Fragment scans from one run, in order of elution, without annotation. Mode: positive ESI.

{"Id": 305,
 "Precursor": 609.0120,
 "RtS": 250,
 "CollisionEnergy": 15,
 "masses": [566.282,512.303,486.304,422.065,370.091,360.938,358.132,342.066,337.164,300.161,298.992,287.089,265.049,227.062,213.162,191.115,187.081,132.946],
 "heights": [40.6,41.7,47.2,46.1,40.6,41.7,51.7,81.3,40.6,42.8,47.2,47.2,43.9,100.0,52.7,60.4,41.7,39.6]}

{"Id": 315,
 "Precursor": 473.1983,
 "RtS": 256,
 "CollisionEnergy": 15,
 "masses": [473.204,452.207,356.120,321.388,301.163,300.158,298.169,297.174,297.165,297.129,297.100,279.159,279.070,253.136,191.073,139.111,109.103,107.088],
 "heights": [35.2,12.1,12.4,9.0,12.4,52.3,22.4,24.3,100.0,9.1,23.9,20.8,14.6,9.6,11.8,11.2,16.5,14.2]}

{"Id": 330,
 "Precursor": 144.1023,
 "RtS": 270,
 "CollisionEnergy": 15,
 "masses": [144.105,144.100,128.063,127.052,119.087,105.071,103.055],
 "heights": [62.2,98.8,54.7,30.2,35.8,100.0,45.3]}

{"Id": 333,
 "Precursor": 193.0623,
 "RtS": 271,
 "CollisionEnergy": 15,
 "masses": [178.086,178.080,166.079,163.056,154.964,153.915,152.066,151.053,135.046,134.944,133.067,122.969,116.048,109.970,103.992],
 "heights": [65.2,76.0,48.5,57.4,57.6,51.5,45.5,81.8,48.5,75.8,45.5,48.5,100.0,57.6,45.5]}

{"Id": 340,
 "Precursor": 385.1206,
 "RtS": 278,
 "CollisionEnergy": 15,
 "masses": [326.968,324.822,320.099,307.032,306.106,301.135,287.022,280.800,249.078,245.046,234.869,224.104,221.008,218.837,216.067,209.028,149.134,115.056],
 "heights": [47.5,70.5,86.9,65.6,67.1,57.4,52.4,63.9,55.8,57.4,59.0,57.4,77.1,68.8,54.1,44.3,73.8,100.0]}

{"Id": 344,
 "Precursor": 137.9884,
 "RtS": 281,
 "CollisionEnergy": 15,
 "masses": [102.106],
 "heights": [100.0]}

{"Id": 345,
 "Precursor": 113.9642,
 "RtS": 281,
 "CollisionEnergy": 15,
 "masses": [114.066],
 "heights": [100.0]}

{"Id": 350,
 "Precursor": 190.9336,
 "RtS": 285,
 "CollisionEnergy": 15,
 "masses": [161.098,159.009,150.917,147.115,146.058,135.080,135.045,116.035,112.037,108.052,107.084,107.049,103.052],
 "heights": [46.3,48.8,34.2,36.6,48.8,34.2,65.9,100.0,62.6,34.2,36.5,65.7,63.4]}

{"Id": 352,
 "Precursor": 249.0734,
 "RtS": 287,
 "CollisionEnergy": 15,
 "masses": [205.776,194.912,192.931,192.093,190.934,168.920,167.917,167.156,152.949,151.922,151.905,150.918,150.914,150.138,149.906,133.905,132.905,124.119],
 "heights": [7.3,6.1,6.4,6.7,24.1,7.4,69.5,7.0,7.9,6.4,6.8,12.7,30.1,5.7,100.0,14.0,71.9,6.0]}

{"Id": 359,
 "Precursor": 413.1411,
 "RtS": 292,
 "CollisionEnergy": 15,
 "masses": [397.332,380.186,369.172,358.006,333.131,289.117,280.133,263.985,236.133,235.112,219.116,195.093,194.090,180.048,167.092,166.084,164.029,131.053],
 "heights": [38.7,31.5,28.8,54.1,100.0,36.0,32.4,28.8,58.5,29.7,29.7,28.8,53.2,27.9,33.3,90.1,33.3,40.6]}

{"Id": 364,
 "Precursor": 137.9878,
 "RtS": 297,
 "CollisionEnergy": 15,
 "masses": [103.011],
 "heights": [100.0]}

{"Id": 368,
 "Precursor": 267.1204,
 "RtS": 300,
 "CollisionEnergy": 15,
 "masses": [267.120,238.039,234.249,211.150,202.065,189.923,185.881,174.906,174.901,168.932,166.937,166.930,156.891,151.008,150.915,149.922,149.911,132.906],
 "heights": [100.0,34.1,25.2,60.0,25.9,38.5,30.4,29.2,24.8,25.1,23.8,31.7,40.0,24.4,75.5,27.4,33.3,42.1]}

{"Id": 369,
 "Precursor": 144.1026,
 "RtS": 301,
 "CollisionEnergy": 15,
 "masses": [144.104,128.049],
 "heights": [100.0,72.7]}

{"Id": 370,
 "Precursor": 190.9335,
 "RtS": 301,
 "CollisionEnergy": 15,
 "masses": [161.097,159.197,151.054,149.063,132.994,132.902,131.049,130.072,107.049],
 "heights": [41.5,35.8,28.3,28.3,56.6,60.4,41.5,100.0,31.1]}

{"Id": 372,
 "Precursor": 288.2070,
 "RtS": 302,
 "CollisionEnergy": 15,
 "masses": [288.209,245.112,229.875,228.128,222.264,211.866,164.999,156.088,152.064,148.922,146.106,145.105,144.868,135.927,132.083,131.894,130.896,126.973],
 "heights": [30.4,37.1,25.2,100.0,42.3,27.4,28.9,30.4,24.5,54.8,25.2,43.7,27.4,24.5,27.4,31.1,24.5,71.1]}

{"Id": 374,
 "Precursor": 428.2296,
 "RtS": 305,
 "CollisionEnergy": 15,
 "masses": [422.193,371.808,352.814,327.803,298.805,292.090,281.341,271.942,270.166,255.150,255.099,253.077,249.945,237.992,237.135,219.989,163.095,163.017],
 "heights": [50.8,55.6,57.1,46.0,49.2,93.7,58.7,47.6,55.6,45.3,54.0,100.0,44.4,55.6,46.0,68.3,73.0,42.8]}

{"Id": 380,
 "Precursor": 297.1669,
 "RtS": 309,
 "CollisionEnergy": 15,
 "masses": [287.911,254.117,237.934,227.913,215.995,204.930,194.909,192.995,189.093,168.087,158.104,150.911,142.066,140.920,132.998,115.968,109.009,106.013],
 "heights": [73.5,69.0,55.7,62.4,57.9,66.8,64.6,64.6,84.6,64.6,100.0,82.4,55.7,69.0,66.8,75.7,55.7,53.4]}

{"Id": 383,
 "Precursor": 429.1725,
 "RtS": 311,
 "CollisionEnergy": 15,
 "masses": [429.173,385.146,354.366,328.781,327.121,304.281,293.296,284.814,254.143,253.142,246.114,225.920,217.034,206.058,199.147,156.080,139.997,111.942],
 "heights": [8.7,7.6,8.3,8.5,7.8,7.1,13.5,8.0,18.5,100.0,8.0,8.0,7.3,7.6,7.8,10.2,8.5,6.9]}

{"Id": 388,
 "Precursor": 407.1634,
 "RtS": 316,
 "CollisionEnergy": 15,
 "masses": [377.755,377.092,366.018,347.133,309.745,236.965,233.027,192.017,190.945,175.024,171.047,163.023,147.026,144.062,139.112,127.060,117.070,112.990],
 "heights": [28.5,21.0,19.6,20.1,19.1,22.4,100.0,31.4,24.7,19.1,47.1,28.9,29.4,22.5,18.7,19.8,19.1,22.4]}

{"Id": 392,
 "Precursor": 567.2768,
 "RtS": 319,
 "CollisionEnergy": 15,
 "masses": [567.276,393.250,392.249,391.246],
 "heights": [31.6,6.4,25.6,100.0]}

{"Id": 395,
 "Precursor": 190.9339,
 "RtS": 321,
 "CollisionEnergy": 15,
 "masses": [177.070,177.038,169.063,166.930,165.071,159.083,150.109,144.048,138.068,136.937,135.045,134.893,134.030,133.022,123.032,107.051],
 "heights": [100.0,41.0,48.7,51.3,48.7,53.9,59.0,35.9,76.9,46.1,89.7,35.9,71.8,64.1,46.1,69.1]}

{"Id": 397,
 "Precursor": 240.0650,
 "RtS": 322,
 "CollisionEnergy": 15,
 "masses": [223.828,217.069,216.030,214.063,200.856,173.960,161.030,157.901,151.922,150.157,147.031,138.093,134.095,133.913,132.954,119.988,119.894,105.069],
 "heights": [45.7,42.0,40.7,37.0,64.2,59.3,43.2,85.2,35.8,29.6,32.1,50.6,100.0,30.6,33.0,29.3,33.3,48.1]}

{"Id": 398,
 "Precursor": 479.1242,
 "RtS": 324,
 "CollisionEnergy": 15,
 "masses": [422.750,399.726,358.775,348.782,321.103,320.774,319.842,318.082,303.092,302.105,252.978,234.862,189.161,184.956,165.021,154.023,153.024,136.922],
 "heights": [37.0,35.0,40.0,31.0,33.0,29.0,34.0,33.0,100.0,30.0,27.0,27.0,29.0,33.0,39.0,31.0,56.0,28.8]}

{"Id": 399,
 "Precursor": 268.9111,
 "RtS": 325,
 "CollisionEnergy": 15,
 "masses": [233.085,215.113,214.009,213.019,190.933,187.006,184.886,179.067,178.051,157.067,149.909,148.923,148.089,133.062,132.904,132.061,121.067,116.060],
 "heights": [28.9,34.4,40.0,27.8,28.9,58.9,40.0,25.6,100.0,38.9,56.7,45.6,66.7,32.2,67.8,27.8,52.2,47.8]}

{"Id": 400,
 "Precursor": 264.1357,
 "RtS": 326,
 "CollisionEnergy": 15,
 "masses": [246.100,244.093,231.083,220.911,219.094,191.107,189.069,187.007,171.063,170.061,151.924,151.920,151.076,149.909,142.064,133.913,115.053,104.063],
 "heights": [11.8,10.6,10.2,9.9,9.5,14.3,15.5,12.5,13.2,100.0,47.2,13.4,9.7,12.0,17.8,15.0,36.0,11.5]}

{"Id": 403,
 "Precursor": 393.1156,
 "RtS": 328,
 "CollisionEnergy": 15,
 "masses": [393.116,383.721,356.052,314.077,287.961,277.033,258.832,247.996,217.084,217.019,200.963,199.007,197.991,196.993,179.035,170.061,141.057,138.970],
 "heights": [37.6,22.5,32.6,21.4,27.5,24.2,29.2,21.9,100.0,21.9,28.7,27.0,22.4,57.5,21.9,55.6,32.6,21.4]}

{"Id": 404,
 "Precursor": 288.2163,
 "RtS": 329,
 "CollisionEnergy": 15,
 "masses": [247.099,236.194,231.961,230.123,229.869,227.890,219.073,217.987,212.984,206.002,197.134,197.063,194.977,191.063,188.028,176.965,151.894,147.993],
 "heights": [19.5,17.5,14.5,42.0,27.5,30.5,25.0,17.0,14.0,56.0,27.0,15.5,27.5,14.0,14.0,100.0,17.0,36.5]}

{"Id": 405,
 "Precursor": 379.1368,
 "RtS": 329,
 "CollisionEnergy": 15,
 "masses": [379.133,341.125,319.066,307.186,305.140,282.814,274.069,267.980,263.038,245.914,235.104,233.091,224.982,217.085,205.021,171.061,140.000,116.056],
 "heights": [100.0,23.9,30.6,17.7,16.5,15.8,17.1,15.9,22.6,19.6,15.3,17.1,23.2,16.5,19.0,19.6,14.7,28.7]}

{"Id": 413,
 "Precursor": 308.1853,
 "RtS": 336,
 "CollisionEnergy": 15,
 "masses": [252.000,251.898,250.901,227.885,211.877,210.883,210.875,209.874,207.876,192.870,165.090,148.079,146.069,135.077,119.086,116.059],
 "heights": [5.7,4.5,26.4,22.9,5.7,4.7,12.1,100.0,5.7,11.1,7.3,4.3,9.9,4.4,6.5,13.2]}

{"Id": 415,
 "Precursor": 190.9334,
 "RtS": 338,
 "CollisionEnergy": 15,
 "masses": [178.080,153.912,138.175,138.081,138.057,132.905,131.049,124.024,116.063,107.050,106.938],
 "heights": [14.0,23.0,25.0,15.0,17.9,28.0,16.0,15.0,28.0,100.0,15.0]}

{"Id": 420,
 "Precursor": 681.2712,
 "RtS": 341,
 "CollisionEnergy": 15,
 "masses": [681.274,664.675,566.566,536.289,504.158,467.065,415.497,363.009,361.073,323.133,319.059,314.110,294.247,286.145,203.054,189.100,181.009,141.030],
 "heights": [55.7,17.3,16.7,10.5,13.0,13.6,10.5,10.2,100.0,11.7,11.4,11.7,10.2,14.5,12.6,17.3,13.6,12.3]}

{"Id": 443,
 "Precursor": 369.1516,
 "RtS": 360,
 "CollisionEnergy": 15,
 "masses": [369.151,331.085,267.155,267.148,261.045,260.038,239.097,237.028,209.051,194.973,193.123,186.022,176.964,168.041,147.115,139.109,133.103,102.111],
 "heights": [27.4,22.4,9.6,8.5,8.8,100.0,8.6,11.8,16.9,16.9,48.0,10.9,65.5,8.8,9.4,8.6,13.9,8.8]}

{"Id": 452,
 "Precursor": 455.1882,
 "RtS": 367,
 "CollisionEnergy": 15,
 "masses": [455.189,281.162,280.160,279.193,279.158,278.174],
 "heights": [15.6,4.2,21.4,16.2,100.0,4.2]}

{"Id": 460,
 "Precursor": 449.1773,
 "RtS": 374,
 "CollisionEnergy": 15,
 "masses": [275.163,275.145,274.144,273.147,203.068,190.058,189.055,171.044,161.059,147.044,145.105,123.044],
 "heights": [10.9,12.2,100.0,8.5,4.3,6.6,62.8,9.6,9.1,9.4,4.8,4.4]}

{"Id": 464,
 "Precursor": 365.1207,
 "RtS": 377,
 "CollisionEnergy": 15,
 "masses": [350.132,323.135,315.375,278.019,212.116,209.132,199.020,193.102,171.996,158.028,154.070,141.071,131.086,123.118,116.948,109.103,105.070,104.058],
 "heights": [63.6,65.1,63.6,66.7,71.2,81.8,69.7,66.7,65.1,71.2,89.4,66.7,93.9,93.9,77.3,69.7,100.0,62.1]}

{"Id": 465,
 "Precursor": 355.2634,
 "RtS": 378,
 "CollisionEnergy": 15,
 "masses": [355.263,310.126,275.145,274.143,246.073,199.147,193.121,189.055,181.101,178.078,149.133,146.104,135.121,133.101,120.077,109.067,107.084,100.084],
 "heights": [61.8,59.5,65.2,77.8,48.1,62.9,79.0,75.5,67.5,62.9,65.2,48.1,50.7,88.1,53.2,100.0,52.6,50.3]}

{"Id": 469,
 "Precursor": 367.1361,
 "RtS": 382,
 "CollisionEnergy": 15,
 "masses": [327.051,289.160,288.159,213.971,204.074,203.070,199.022,188.047,175.077,171.043,161.057,160.053,143.050,141.067,137.060,115.054],
 "heights": [8.3,4.9,19.6,5.3,11.8,100.0,8.1,10.0,14.4,16.1,6.2,8.3,14.0,5.3,19.3,13.6]}

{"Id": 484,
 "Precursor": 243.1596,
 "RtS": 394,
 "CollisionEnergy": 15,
 "masses": [215.081,213.098,201.127,200.150,199.148,199.122,187.149,184.076,183.120,183.016,160.088,145.065,142.078,136.138,131.084,131.048,129.069,105.072],
 "heights": [64.6,54.2,71.2,81.3,100.0,64.4,89.8,55.9,55.9,57.6,57.6,69.5,96.6,66.0,78.0,84.8,86.4,52.5]}

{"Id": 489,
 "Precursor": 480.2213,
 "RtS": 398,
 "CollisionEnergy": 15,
 "masses": [333.144,308.193,307.211,307.192,307.186,306.206,305.174,304.189,303.181,273.124,255.110,148.077,123.046,120.082],
 "heights": [15.2,5.3,11.3,16.0,28.8,100.0,7.1,9.0,6.4,18.7,9.3,15.7,11.1,6.4]}

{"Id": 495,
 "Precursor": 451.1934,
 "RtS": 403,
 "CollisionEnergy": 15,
 "masses": [436.164,435.178,435.164,346.914,346.037,279.191,278.176,277.180,277.145,275.164,227.069,225.063,218.117,217.195,170.106,161.131,149.024,128.052],
 "heights": [24.0,23.8,31.4,20.0,19.6,40.9,32.0,56.7,25.5,100.0,18.2,23.1,18.7,20.0,20.0,25.8,45.3,21.8]}

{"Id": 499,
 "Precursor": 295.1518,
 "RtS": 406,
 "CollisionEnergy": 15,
 "masses": [281.222,261.180,221.106,218.161,199.112,195.032,183.116,173.027,171.118,170.053,164.115,155.086,145.100,132.996,130.051,129.057,128.065,109.103],
 "heights": [94.9,47.1,71.4,54.3,45.7,48.6,100.0,55.7,57.1,45.7,45.7,57.1,68.6,55.7,47.1,72.9,48.4,47.1]}

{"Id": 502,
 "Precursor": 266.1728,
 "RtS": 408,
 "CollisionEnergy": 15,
 "masses": [247.264,237.166,235.140,225.152,213.101,204.988,201.025,195.080,190.991,190.243,169.049,158.889,135.842,130.938,125.124,122.048,120.083,119.088],
 "heights": [23.4,30.2,32.8,23.4,24.5,21.4,24.0,21.9,59.4,29.7,29.7,26.6,21.4,34.4,100.0,30.7,33.9,40.6]}

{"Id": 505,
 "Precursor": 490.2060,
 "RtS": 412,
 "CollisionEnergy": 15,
 "masses": [473.203,445.192,434.186,414.158,400.073,318.211,315.159,288.099,277.214,259.027,243.051,229.937,221.136,178.005,163.111,149.102,124.086,107.087],
 "heights": [52.5,44.2,54.6,57.0,50.0,48.5,55.8,65.1,54.6,62.8,50.0,67.2,51.2,51.2,100.0,46.5,57.0,47.5]}

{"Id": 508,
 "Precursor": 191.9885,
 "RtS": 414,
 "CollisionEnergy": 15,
 "masses": [190.067,178.075,167.063,166.080,151.049,149.970,149.934,149.059,135.084,130.078,123.948,115.050,114.047,112.999,112.995,112.006,111.000,107.049],
 "heights": [25.0,53.6,25.0,19.4,20.8,42.9,19.4,20.8,27.8,23.6,20.8,29.2,20.8,35.8,28.1,22.2,100.0,37.5]}

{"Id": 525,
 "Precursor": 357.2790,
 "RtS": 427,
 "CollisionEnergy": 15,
 "masses": [357.275,311.263,309.065,241.231,228.032,207.136,202.165,195.068,189.167,178.019,177.126,173.130,155.047,133.103,122.068,119.085,108.080,106.072],
 "heights": [59.6,57.7,57.7,78.9,75.0,55.8,75.0,94.2,53.9,82.7,55.8,63.5,67.3,51.9,63.5,100.0,63.5,53.9]}

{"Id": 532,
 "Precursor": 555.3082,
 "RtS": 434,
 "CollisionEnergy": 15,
 "masses": [555.308,534.655,526.826,517.224,517.215,496.219,394.297,382.909,379.281,378.266,346.714,339.199,333.205,323.123,322.914,209.007,122.025,119.087],
 "heights": [100.0,10.3,12.6,19.4,14.4,10.0,8.0,12.5,10.7,8.7,17.7,9.2,20.7,7.9,9.3,7.9,11.8,9.3]}

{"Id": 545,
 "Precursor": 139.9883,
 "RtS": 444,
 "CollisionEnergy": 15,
 "masses": [128.061,108.083,103.056,100.958],
 "heights": [100.0,62.9,55.6,81.5]}

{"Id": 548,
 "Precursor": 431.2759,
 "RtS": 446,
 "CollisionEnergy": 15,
 "masses": [431.279,386.241,375.109,365.151,355.129,355.007,314.065,310.184,302.206,259.171,243.047,177.981,177.128,162.018,161.133,161.122,159.128,117.071],
 "heights": [100.0,5.2,11.3,5.6,5.9,4.8,6.3,5.2,8.7,6.9,7.6,5.4,5.6,5.9,6.1,5.2,6.3,5.1]}

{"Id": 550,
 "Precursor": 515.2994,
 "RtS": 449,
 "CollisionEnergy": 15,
 "masses": [340.259,340.250,339.251,145.102],
 "heights": [8.0,9.3,100.0,4.7]}

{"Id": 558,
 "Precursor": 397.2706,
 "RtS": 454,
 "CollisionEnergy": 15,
 "masses": [397.271,385.245,328.733,289.191,280.202,232.269,208.168,199.020,196.976,178.901,177.067,166.070,157.064,149.130,129.067,122.106,118.106,108.042],
 "heights": [38.7,58.1,41.9,53.2,46.8,53.2,46.8,46.8,43.6,38.7,100.0,48.2,54.8,48.4,59.7,46.8,51.6,61.3]}

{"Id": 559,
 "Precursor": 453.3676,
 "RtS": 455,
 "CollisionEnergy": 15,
 "masses": [422.952,419.342,413.268,371.223,355.057,351.202,337.268,335.233,319.134,280.226,278.176,217.027,203.179,200.926,184.979,182.155,182.066,126.100],
 "heights": [71.0,42.0,86.9,40.6,36.2,43.5,40.6,59.4,46.4,100.0,56.5,52.2,60.9,39.1,43.5,36.2,37.7,37.7]}

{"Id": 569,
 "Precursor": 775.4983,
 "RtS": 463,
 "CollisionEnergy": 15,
 "masses": [713.580,693.417,658.984,638.340,601.605,541.196,536.453,448.769,419.306,399.246,399.236,398.242,398.232,396.828,326.215,305.717,180.891,168.086],
 "heights": [9.1,22.1,9.5,21.4,10.3,9.1,12.6,10.3,11.5,100.0,47.1,58.1,28.8,11.1,21.0,11.5,11.5,16.6]}

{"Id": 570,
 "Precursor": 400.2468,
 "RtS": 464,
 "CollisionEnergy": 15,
 "masses": [400.246,382.098,353.128,343.157,331.701,302.846,288.339,278.009,250.045,233.922,219.135,210.109,193.047,187.152,166.087,123.118,120.972,105.074],
 "heights": [100.0,9.1,7.7,6.1,15.5,7.7,10.8,12.7,6.4,6.3,6.4,6.6,7.5,6.9,10.8,8.6,6.4,11.3]}

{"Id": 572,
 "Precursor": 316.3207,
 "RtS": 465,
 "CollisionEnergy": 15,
 "masses": [316.322,311.051,291.364,289.742,283.042,266.056,237.784,204.046,203.802,201.960,199.215,196.914,193.817,165.169,155.899,136.182,131.033,105.025],
 "heights": [100.0,27.8,17.0,28.8,17.0,18.0,22.6,15.9,21.6,28.8,17.5,24.7,28.3,15.9,20.6,20.6,16.5,22.1]}

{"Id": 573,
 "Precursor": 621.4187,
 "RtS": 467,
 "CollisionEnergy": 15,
 "masses": [621.418,544.353,506.830,498.315,425.523,372.800,348.018,345.672,315.872,273.226,255.210,240.107,232.964,165.091,162.114,161.989,140.065,119.975],
 "heights": [100.0,1.3,1.3,1.3,1.9,1.3,2.4,1.8,1.8,4.7,2.0,1.7,1.4,2.0,1.6,1.7,1.2,1.5]}

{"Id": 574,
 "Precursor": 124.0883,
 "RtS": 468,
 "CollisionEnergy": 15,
 "masses": [121.465],
 "heights": [100.0]}

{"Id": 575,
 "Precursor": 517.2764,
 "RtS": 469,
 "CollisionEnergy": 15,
 "masses": [486.728,480.175,439.244,429.023,420.201,419.212,342.773,341.209,340.771,330.205,314.213,284.124,264.850,217.056,152.070,139.143,139.073,106.905],
 "heights": [70.2,35.1,57.9,38.6,47.4,35.1,50.9,43.8,31.6,47.4,100.0,50.9,61.4,33.3,33.3,36.8,34.8,77.2]}

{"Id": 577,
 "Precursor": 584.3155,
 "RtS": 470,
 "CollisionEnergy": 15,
 "masses": [584.320,584.308,508.567,508.202,497.535,456.049,418.724,382.820,371.773,351.823,338.409,332.709,329.237,247.901,175.000,142.995,116.903,109.913],
 "heights": [69.5,100.0,12.6,12.6,15.2,15.5,13.1,20.9,13.1,11.8,13.6,11.3,12.1,15.5,12.1,10.8,13.4,15.5]}

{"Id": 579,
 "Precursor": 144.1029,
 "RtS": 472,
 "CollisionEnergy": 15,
 "masses": [144.102,144.084],
 "heights": [85.7,100.0]}

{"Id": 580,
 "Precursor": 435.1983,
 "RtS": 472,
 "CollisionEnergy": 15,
 "masses": [435.202,408.753,395.069,388.901,383.222,349.163,313.020,303.116,300.228,293.316,264.984,259.166,254.147,208.096,200.082,149.061,136.989,127.024],
 "heights": [53.4,50.7,80.8,32.9,57.5,31.5,35.6,100.0,39.7,38.4,35.6,43.8,34.3,43.8,49.3,31.5,32.9,47.8]}

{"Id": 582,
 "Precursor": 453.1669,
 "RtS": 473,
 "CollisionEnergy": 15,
 "masses": [453.168,443.339,415.849,413.266,402.986,386.295,369.266,331.141,294.139,288.734,285.149,281.151,261.745,261.185,252.133,249.990,189.162,143.100],
 "heights": [100.0,34.6,23.9,42.6,24.5,27.1,28.2,46.8,24.5,27.7,28.2,23.9,25.5,33.5,41.0,22.9,23.9,22.9]}

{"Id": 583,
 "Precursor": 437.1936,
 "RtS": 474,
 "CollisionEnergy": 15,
 "masses": [437.194,412.047,398.183,355.720,350.429,336.146,294.289,223.006,212.837,211.190,210.186,203.185,196.169,185.132,180.899,162.941,161.919,138.051],
 "heights": [100.0,19.1,15.6,10.1,25.3,19.4,10.1,13.9,14.2,13.5,25.3,18.0,9.0,14.9,12.5,11.4,9.0,16.6]}

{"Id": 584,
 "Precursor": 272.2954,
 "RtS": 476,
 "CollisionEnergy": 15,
 "masses": [272.293,257.092,256.141,236.200,229.054,206.994,203.086,201.130,194.094,191.942,180.084,170.080,169.101,166.920,162.108,151.038],
 "heights": [100.0,94.7,55.3,86.9,52.5,39.5,89.5,55.3,42.1,84.2,71.0,42.1,44.7,39.5,65.8,65.8]}

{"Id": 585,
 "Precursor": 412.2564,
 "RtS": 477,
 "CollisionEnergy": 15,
 "masses": [398.100,353.243,352.821,331.123,330.120,321.159,295.828,264.110,150.983,143.087,131.894,119.085,112.077,104.062],
 "heights": [48.7,46.0,40.6,48.7,40.6,46.0,59.5,45.4,56.7,100.0,51.3,48.7,70.3,43.3]}

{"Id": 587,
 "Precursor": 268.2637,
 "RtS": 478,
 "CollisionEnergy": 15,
 "masses": [222.917,205.975,205.013,184.872,184.115,172.112,165.217,164.072,156.047,155.085,153.015,149.083,147.874,142.938,137.935,118.970,115.145,107.087],
 "heights": [76.3,54.2,66.1,78.0,49.1,57.6,72.9,74.6,54.2,55.9,50.6,67.8,54.2,62.7,50.8,50.8,50.8,100.0]}

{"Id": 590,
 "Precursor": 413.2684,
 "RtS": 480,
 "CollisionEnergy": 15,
 "masses": [380.184,375.103,374.210,372.319,355.072,324.279,318.048,301.132,246.906,237.151,232.989,230.077,213.088,145.100,140.956,133.984,121.102,117.071],
 "heights": [63.1,73.7,52.6,52.6,71.0,57.9,44.7,52.6,65.8,71.0,55.3,50.0,92.1,73.7,50.0,76.3,52.6,100.0]}

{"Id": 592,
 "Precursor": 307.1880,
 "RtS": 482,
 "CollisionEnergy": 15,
 "masses": [307.192,283.983,249.922,249.171,229.873,223.084,209.875,200.876,191.102,183.021,175.086,164.802,156.889,150.935,131.082,127.974,118.059,116.129],
 "heights": [37.3,64.4,100.0,39.1,54.0,43.7,44.8,39.1,44.8,36.8,37.9,62.1,60.9,39.1,40.2,41.3,37.9,48.3]}

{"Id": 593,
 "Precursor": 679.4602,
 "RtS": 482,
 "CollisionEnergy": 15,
 "masses": [679.458,651.699,632.604,627.885,625.532,549.152,524.283,516.242,500.939,491.993,460.171,432.773,427.170,408.453,391.184,377.452,254.781,213.117],
 "heights": [100.0,3.5,4.6,3.1,6.3,3.7,5.3,3.2,3.1,3.5,3.1,4.4,3.5,3.4,19.9,3.3,3.3,3.3]}

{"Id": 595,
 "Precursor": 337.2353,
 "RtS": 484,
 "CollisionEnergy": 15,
 "masses": [337.235,324.019,251.131,238.816,205.834],
 "heights": [100.0,27.5,43.4,20.3,20.3]}

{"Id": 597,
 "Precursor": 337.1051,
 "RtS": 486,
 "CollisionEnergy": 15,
 "masses": [337.108,337.100,324.994,322.262,319.265,317.323,315.972,313.853,309.692,274.905,270.321,268.308,252.179,243.242,209.216,187.178,186.129,134.104],
 "heights": [100.0,55.2,30.5,44.9,31.4,29.7,30.5,38.8,28.1,28.1,40.5,34.7,28.1,47.9,28.9,49.5,28.1,28.9]}

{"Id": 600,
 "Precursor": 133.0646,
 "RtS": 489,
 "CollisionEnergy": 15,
 "masses": [133.078],
 "heights": [100.0]}

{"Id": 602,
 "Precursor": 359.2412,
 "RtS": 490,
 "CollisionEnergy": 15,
 "masses": [359.240,291.855,290.358,289.015,281.335,275.143,254.256,250.192,248.186,239.983,226.274,225.911,216.967,215.185,171.923,154.927,141.876,126.127],
 "heights": [100.0,1.4,2.0,2.2,1.6,1.7,1.6,25.8,1.4,4.6,1.4,1.4,2.1,2.2,1.7,1.7,2.0,1.5]}

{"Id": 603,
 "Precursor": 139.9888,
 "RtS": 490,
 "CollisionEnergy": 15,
 "masses": [138.235,136.030,103.981],
 "heights": [100.0,68.9,48.3]}

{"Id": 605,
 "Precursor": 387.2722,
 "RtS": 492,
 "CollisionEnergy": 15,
 "masses": [387.277,355.059,350.055,311.786,306.825,287.846,283.189,257.097,249.106,241.828,209.107,208.049,208.040,193.050,177.001,164.015,149.024,130.050],
 "heights": [100.0,21.9,29.7,35.9,25.0,53.1,42.2,43.8,31.1,39.1,23.4,99.6,61.6,23.4,23.4,35.6,24.9,31.2]}

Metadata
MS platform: Waters SYNAPT G2-S
